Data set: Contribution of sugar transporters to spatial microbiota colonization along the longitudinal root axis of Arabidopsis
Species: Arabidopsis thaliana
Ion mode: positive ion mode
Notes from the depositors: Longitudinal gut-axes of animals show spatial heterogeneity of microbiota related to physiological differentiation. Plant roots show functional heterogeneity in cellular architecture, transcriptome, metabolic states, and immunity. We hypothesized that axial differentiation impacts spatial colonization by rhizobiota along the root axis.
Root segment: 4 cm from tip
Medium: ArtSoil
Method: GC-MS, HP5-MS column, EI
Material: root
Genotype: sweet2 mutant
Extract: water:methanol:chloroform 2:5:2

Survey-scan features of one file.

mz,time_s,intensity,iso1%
228.0,1267,1.3e3,-
408.1,1271,1.9e3,33
71.1,1271,5.6e3,-
98.0,1271,3.9e3,-
139.1,1271,3.6e3,-
113.1,1271,3.5e3,-
70.1,1271,3.2e3,-
81.0,1271,3.0e3,-
82.0,1271,2.9e3,-
171.0,1271,2.2e3,-
146.1,1271,1.8e3,-
68.0,1271,1.3e3,-
168.0,1271,1.1e3,-
140.0,1271,1.0e3,-
341.2,1272,8.3e3,34
117.0,1272,6.7e3,16
83.1,1272,6.1e3,-
357.3,1272,6.0e3,33
129.0,1272,5.8e3,-
213.1,1272,5.7e3,22
145.0,1272,5.0e3,-
159.0,1272,4.8e3,-
95.1,1272,4.0e3,-
169.1,1272,3.5e3,-
143.0,1272,3.5e3,18
246.1,1272,3.4e3,-
231.1,1272,3.1e3,27
84.0,1272,3.1e3,-
109.1,1272,2.8e3,-
172.0,1272,2.6e3,-
215.1,1272,2.5e3,23
123.0,1272,2.4e3,-
99.1,1272,2.3e3,-
67.0,1272,2.3e3,-
266.1,1272,2.0e3,-
125.0,1272,1.7e3,-
116.0,1272,1.5e3,-
130.0,1272,1.4e3,-
356.1,1272,1.2e3,-
151.0,1272,1.2e3,-
160.0,1272,1.2e3,-
257.1,1272,1.2e3,-
131.0,1272,7.5e3,-
97.1,1272,5.7e3,-
247.1,1272,4.5e3,28
132.0,1272,4.5e3,-
229.1,1272,3.1e3,-
91.0,1272,2.7e3,-
173.0,1272,2.5e3,-
157.0,1272,2.5e3,-
228.1,1272,2.2e3,-
170.0,1272,2.0e3,-
154.1,1272,1.9e3,-
497.4,1272,1.9e3,39
138.1,1272,1.8e3,-
72.1,1272,1.8e3,-
85.1,1272,4.5e3,-
184.1,1272,1.1e3,-
198.0,1272,1.1e3,-
315.0,1272,1.3e3,-
230.0,1272,1.2e3,-
111.1,1273,7.2e3,-
185.1,1273,5.6e3,18
156.0,1273,3.5e3,-
112.1,1273,3.2e3,-
325.1,1273,2.1e3,-
414.3,1273,1.9e3,39
150.0,1273,1.6e3,-
137.1,1273,1.4e3,-
324.2,1273,2.6e3,-
395.4,1273,1.9e3,29
110.1,1273,1.5e3,-
141.0,1273,1.3e3,-
361.1,1281,1.0e3,-
66.9,1282,1.2e3,-
239.0,1284,1.4e3,-
204.0,1284,3.0e3,-
156.1,1286,1.1e3,-
327.9,1288,2.0e3,-
417.0,1288,1.4e3,36
343.0,1288,3.7e3,33
265.0,1288,3.6e3,-
279.0,1288,2.5e3,-
145.0,1288,2.1e3,-
403.0,1288,1.6e3,30
219.0,1288,1.2e3,-
353.0,1288,1.1e3,-
431.1,1288,8.8e3,28
369.1,1288,6.2e3,-
504.1,1288,6.0e3,-
505.1,1288,4.4e3,41
401.0,1288,4.3e3,40
415.0,1288,4.2e3,-
325.0,1288,3.1e3,-
205.0,1288,2.8e3,-
416.0,1288,2.2e3,-
475.0,1288,1.5e3,-
325.9,1288,1.3e3,-
577.1,1288,1.3e3,60
489.0,1288,1.2e3,33
359.0,1288,1.1e3,26
267.0,1288,7.5e3,29
370.1,1288,2.6e3,-
399.0,1288,2.2e3,34
339.0,1288,2.1e3,-
371.1,1288,2.1e3,30
461.0,1288,1.8e3,34
155.9,1288,1.8e3,-
206.0,1288,1.8e3,-
266.0,1288,1.4e3,-
280.1,1288,1.1e3,-
458.9,1288,1.0e3,-
88.9,1290,1.4e3,-
97.0,1292,1.8e3,-
165.0,1294,1.7e3,-
204.1,1297,7.2e3,-
205.0,1297,2.6e3,-
206.0,1297,1.4e3,-
218.0,1297,2.8e3,-
259.0,1297,1.3e3,28
129.0,1297,4.0e3,-
197.0,1297,2.9e3,-
231.0,1297,1.1e3,-
156.9,1297,1.1e3,-
217.1,1298,7.6e3,-
318.1,1298,2.4e3,-
289.1,1298,1.7e3,28
305.1,1298,1.5e3,-
433.1,1298,1.5e3,37
319.1,1298,1.5e3,-
219.1,1298,1.4e3,-
165.1,1302,1.3e3,-
295.0,1310,1.3e3,-
222.0,1310,1.2e3,-
189.0,1317,2.9e3,-
203.0,1317,2.2e3,-
130.0,1317,2.0e3,-
294.1,1317,1.9e3,-
89.0,1317,1.9e3,-
141.0,1317,1.1e3,-
190.0,1317,1.1e3,-
169.0,1317,9.1e3,18
103.0,1317,8.9e3,-
271.1,1317,8.6e3,27
243.1,1317,8.0e3,-
218.1,1317,7.2e3,-
450.2,1317,6.0e3,38
309.1,1317,4.1e3,28
219.0,1317,3.9e3,24
319.1,1317,3.1e3,32
232.1,1317,3.0e3,-
245.1,1317,2.7e3,24
229.0,1317,2.6e3,-
157.0,1317,2.5e3,-
143.0,1317,2.2e3,-
235.0,1317,2.2e3,-
206.1,1317,1.9e3,-
236.0,1317,1.8e3,-
104.0,1317,1.5e3,-
116.0,1317,1.4e3,-
230.1,1317,1.3e3,-
333.1,1317,1.2e3,33
139.0,1317,1.1e3,-
241.0,1317,1.1e3,-
161.9,1317,1.1e3,-
270.0,1317,1.0e3,-
231.0,1317,2.3e3,-
244.1,1317,2.3e3,-
293.1,1317,2.0e3,-
332.0,1317,1.9e3,-
155.0,1317,1.8e3,-
101.0,1317,1.7e3,-
252.1,1317,1.4e3,-
233.0,1317,1.2e3,-
291.0,1317,1.1e3,-
257.0,1317,1.7e3,-
113.1,1317,1.1e3,-
157.9,1317,1.0e3,-
161.0,1318,1.9e3,-
117.0,1319,3.9e3,-
318.1,1320,2.3e3,-
305.1,1320,2.2e3,-
293.1,1320,1.2e3,29
230.0,1320,2.8e3,-
156.0,1320,1.8e3,-
433.2,1320,1.8e3,-
98.0,1324,1.1e3,-
154.0,1326,1.1e3,-
86.9,1328,1.6e3,-
354.2,1329,8.5e3,-
271.1,1329,2.7e3,24
169.0,1329,2.5e3,-
245.0,1329,1.1e3,-
361.2,1329,5.9e3,33
415.0,1329,4.7e3,-
205.0,1329,4.5e3,-
339.1,1329,3.5e3,-
218.1,1329,3.4e3,-
268.0,1329,2.6e3,-
328.0,1329,2.6e3,-
243.0,1329,2.2e3,-
235.0,1329,1.2e3,-
265.0,1329,4.9e3,-
324.9,1329,3.4e3,-
219.0,1329,2.6e3,-
266.0,1329,1.9e3,-
450.2,1329,1.8e3,-
489.0,1329,1.7e3,42
460.9,1329,1.5e3,-
280.0,1329,1.5e3,-
157.0,1329,1.4e3,-
359.0,1329,1.3e3,25
211.0,1329,1.2e3,-
285.0,1329,1.1e3,-
369.1,1329,8.6e3,37
267.0,1329,8.1e3,-
401.0,1329,4.4e3,39
505.1,1329,4.0e3,42
279.0,1329,2.8e3,-
399.0,1329,2.0e3,40
403.0,1329,1.8e3,44
417.0,1329,1.7e3,-
413.0,1329,1.4e3,45
203.0,1329,1.4e3,-
577.1,1329,1.2e3,50
353.0,1329,1.1e3,-
384.9,1329,1.1e3,-
145.0,1329,2.0e3,-
416.0,1329,2.0e3,-
398.9,1329,1.8e3,-
475.0,1329,1.4e3,42
325.9,1329,1.3e3,-
340.0,1329,1.1e3,-
88.9,1330,1.4e3,-
84.0,1330,1.1e3,-
183.1,1330,1.2e3,-
299.0,1331,1.1e3,-
230.1,1331,1.1e3,-
315.0,1331,2.0e3,34
156.0,1336,2.2e3,-
167.0,1343,1.0e3,-
183.0,1344,1.4e3,-
315.0,1344,1.7e3,-
157.9,1344,1.0e3,-
181.0,1350,1.1e3,-
121.0,1352,1.3e3,-
455.3,1352,1.2e3,33
295.0,1353,1.5e3,-
97.0,1359,3.0e3,-
119.9,1360,1.1e3,-
119.0,1360,5.6e3,-
134.0,1360,3.7e3,-
190.0,1360,1.5e3,-
312.9,1362,1.0e3,-
169.0,1365,2.3e3,-
271.0,1365,1.7e3,-
361.1,1365,5.5e3,38
218.0,1365,3.2e3,-
129.0,1365,2.9e3,-
264.0,1365,2.8e3,-
243.0,1365,1.8e3,-
158.0,1365,1.2e3,-
203.0,1365,1.1e3,-
232.0,1365,1.1e3,-
219.0,1365,1.8e3,-
257.0,1365,1.1e3,-
211.0,1372,1.4e3,-
206.0,1372,1.4e3,-
344.0,1372,1.3e3,-
416.0,1372,1.9e3,-
369.1,1372,5.5e3,40
401.0,1372,3.1e3,42
325.0,1372,2.7e3,35
67.0,1372,1.9e3,-
284.0,1372,1.7e3,-
145.0,1372,1.6e3,-
399.0,1372,1.4e3,37
296.1,1373,4.1e3,-
415.0,1373,3.7e3,-
504.1,1373,3.7e3,-
505.1,1373,2.9e3,35
297.0,1373,2.5e3,-
279.0,1373,2.0e3,-
403.0,1373,1.8e3,39
339.0,1373,1.6e3,-
298.0,1373,1.0e3,-
503.1,1373,6.7e3,-
417.0,1373,1.2e3,39
89.0,1376,1.2e3,-
121.0,1377,1.4e3,-
157.9,1378,1.1e3,-
205.9,1379,1.2e3,-
487.1,1383,1.5e3,-
323.1,1384,1.2e3,34
406.0,1386,1.1e3,-
165.9,1387,1.3e3,-
154.0,1392,1.1e3,-
297.1,1392,4.2e3,-
298.1,1392,1.6e3,-
232.0,1392,1.1e3,-
125.1,1397,1.4e3,-
106.0,1398,1.1e3,-
159.0,1399,2.4e3,-
129.0,1399,6.9e3,-
343.3,1399,6.0e3,35
121.0,1399,2.8e3,-
145.1,1399,2.6e3,-
137.0,1399,1.7e3,-
120.0,1399,1.6e3,-
130.0,1399,1.5e3,-
146.1,1399,1.4e3,-
382.4,1399,5.7e3,31
95.0,1399,3.8e3,-
367.3,1399,2.7e3,36
93.0,1399,2.1e3,-
107.0,1399,2.0e3,-
213.0,1399,1.3e3,-
161.0,1400,2.3e3,-
173.0,1400,1.6e3,-
160.0,1400,1.3e3,-
285.0,1400,1.3e3,-
473.4,1400,1.1e3,-
472.4,1400,1.9e3,-
143.0,1400,1.6e3,-
203.0,1400,1.4e3,-
261.1,1400,1.2e3,-
181.0,1400,1.0e3,-
257.0,1400,2.2e3,-
232.0,1400,1.9e3,-
258.0,1400,1.6e3,-
361.1,1401,1.3e3,-
156.0,1403,2.3e3,-
295.0,1403,1.3e3,-
204.0,1404,2.4e3,-
239.1,1404,2.1e3,-
115.9,1410,1.3e3,-
95.0,1411,3.8e3,-
161.0,1411,2.8e3,-
146.1,1411,1.6e3,-
185.0,1411,1.2e3,-
60.9,1411,1.1e3,-
105.0,1411,3.3e3,-
93.0,1411,2.9e3,-
139.1,1411,2.8e3,-
143.0,1411,2.4e3,-
156.9,1411,2.2e3,-
84.0,1411,2.1e3,-
123.0,1411,1.9e3,-
120.0,1411,1.9e3,-
88.9,1411,1.5e3,-
129.0,1411,8.4e3,-
394.4,1411,5.0e3,43
159.1,1411,3.9e3,-
107.0,1411,2.9e3,-
109.1,1411,2.5e3,-
213.1,1411,2.5e3,-
215.1,1411,1.9e3,-
106.0,1411,1.4e3,-
227.0,1411,1.2e3,-
352.2,1411,1.2e3,-
116.0,1411,1.1e3,-
241.1,1411,1.1e3,-
81.0,1411,5.3e3,-
121.0,1411,2.9e3,-
67.0,1411,2.8e3,-
379.3,1411,2.4e3,32
130.0,1411,2.0e3,-
173.1,1411,1.9e3,-
271.1,1411,1.8e3,-
158.0,1411,1.8e3,-
155.0,1411,1.8e3,-
171.0,1411,1.3e3,-
354.3,1411,1.2e3,-
187.1,1411,1.1e3,-
330.1,1411,1.1e3,-
201.0,1411,1.1e3,-
108.0,1411,1.1e3,-
255.1,1411,7.7e3,24
484.4,1411,4.7e3,38
97.0,1411,4.4e3,-
145.0,1411,3.2e3,-
351.2,1411,2.1e3,-
169.0,1411,1.7e3,-
211.0,1411,1.5e3,-
199.0,1411,1.4e3,-
372.2,1412,1.4e3,-
137.0,1412,1.4e3,-
62.9,1412,1.3e3,-
315.0,1414,1.5e3,-
156.0,1415,2.5e3,-
393.2,1420,3.4e3,43
361.1,1420,2.8e3,36
321.1,1420,1.8e3,-
450.2,1420,2.5e3,42
218.0,1420,2.0e3,-
271.0,1420,1.4e3,-
169.0,1420,1.3e3,-
232.0,1420,1.1e3,-
243.0,1421,1.2e3,-
97.0,1421,2.8e3,-
